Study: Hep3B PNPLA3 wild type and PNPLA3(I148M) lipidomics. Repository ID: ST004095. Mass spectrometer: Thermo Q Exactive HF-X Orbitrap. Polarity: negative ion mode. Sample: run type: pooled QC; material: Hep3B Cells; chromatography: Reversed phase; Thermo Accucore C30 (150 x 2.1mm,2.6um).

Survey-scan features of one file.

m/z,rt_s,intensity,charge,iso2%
737.577,883,8.8e4,-,-
828.577,883,6.6e4,-,-
965.620,883,6.5e4,-,-
668.584,883,5.0e4,-,-
780.637,883,4.9e4,-,-
924.527,883,4.9e4,-,-
898.635,884,1.7e5,-,-
736.574,884,9.9e4,-,-
1309.836,884,7.3e4,1,-
1397.852,884,7.0e4,1,-
280.983,884,6.3e4,-,-
718.562,884,5.7e4,-,-
932.559,884,5.0e4,-,-
777.634,885,1.7e5,-,-
1423.828,885,1.2e5,1,-
223.028,885,5.2e4,-,-
959.602,885,4.6e4,-,-
1321.327,886,8.7e4,1,-
777.550,886,8.0e4,-,-
1389.314,886,5.3e4,1,-
1249.815,887,1.3e5,1,32
829.603,887,8.6e4,-,-
899.640,887,5.6e4,-,-
884.638,888,3.3e5,1,-
1032.721,888,3.1e5,1,20
882.624,888,2.2e5,1,-
624.557,889,2.1e5,1,-
692.545,889,1.7e5,1,18
732.555,889,1.4e5,-,-
834.529,889,3.8e4,-,-
776.545,889,1.4e5,-,-
612.558,889,8.4e4,1,-
680.545,889,7.2e4,1,-
1305.841,889,6.0e4,1,-
876.624,890,9.0e4,1,39
699.497,890,5.7e4,-,-
986.716,890,4.9e4,1,-
300.096,892,1.1e5,-,-
886.645,892,5.2e4,-,-
803.589,893,1.2e5,-,-
1076.887,893,4.9e4,-,-
1002.711,894,5.5e4,1,-
1219.804,895,8.2e4,1,32
867.594,895,8.1e4,-,-
828.585,895,6.8e4,-,-
1173.799,895,5.2e4,-,-
750.586,895,5.1e4,-,-
221.878,895,4.6e4,-,-
676.589,896,2.1e5,1,-
1132.771,896,1.9e5,1,25
1168.751,896,1.3e5,1,42
1314.752,896,1.2e5,1,35
220.877,896,8.9e4,-,-
407.168,896,7.4e4,-,-
1382.738,896,6.3e4,1,-
224.880,896,5.0e4,-,-
650.517,896,4.8e4,-,-
1097.859,896,4.7e4,-,-
629.443,896,4.3e4,-,-
595.325,896,4.0e4,-,-
222.878,897,1.1e5,-,-
1308.735,897,5.4e4,1,-
860.589,897,5.2e4,-,-
1038.678,897,4.5e4,1,-
219.878,898,6.6e4,-,-
685.506,898,4.8e4,1,-
1262.737,898,4.3e4,1,-
866.590,900,1.5e5,-,-
875.686,900,1.2e5,1,-
820.609,900,1.1e5,1,-
782.571,900,6.5e4,1,-
840.658,900,2.7e5,1,19
872.684,900,2.3e5,1,-
805.644,900,2.2e5,1,12
774.586,900,8.6e4,1,-
1006.705,900,4.6e4,-,-
218.877,900,4.5e4,-,-
706.599,901,6.4e4,-,-
1482.905,902,2.4e5,1,34
838.558,902,2.3e5,1,-
783.638,902,9.1e4,1,-
974.533,902,3.8e4,-,-
900.532,902,3.8e4,-,-
911.649,903,2.1e5,1,-
906.546,903,9.7e4,1,-
1161.735,903,8.2e4,1,34
866.631,903,6.3e4,1,-
1449.843,903,5.5e4,1,-
844.607,903,4.7e4,-,-
1381.857,904,2.8e5,1,49
870.564,905,7.3e4,1,-
979.635,905,6.4e4,-,-
751.516,905,5.2e4,1,-
650.573,907,1.5e5,1,-
794.614,907,1.0e5,-,-
786.594,907,3.9e4,-,-
1194.774,908,1.8e5,1,40
727.630,908,8.1e4,-,-
1347.814,908,5.1e4,1,-
1193.788,908,3.8e4,-,-
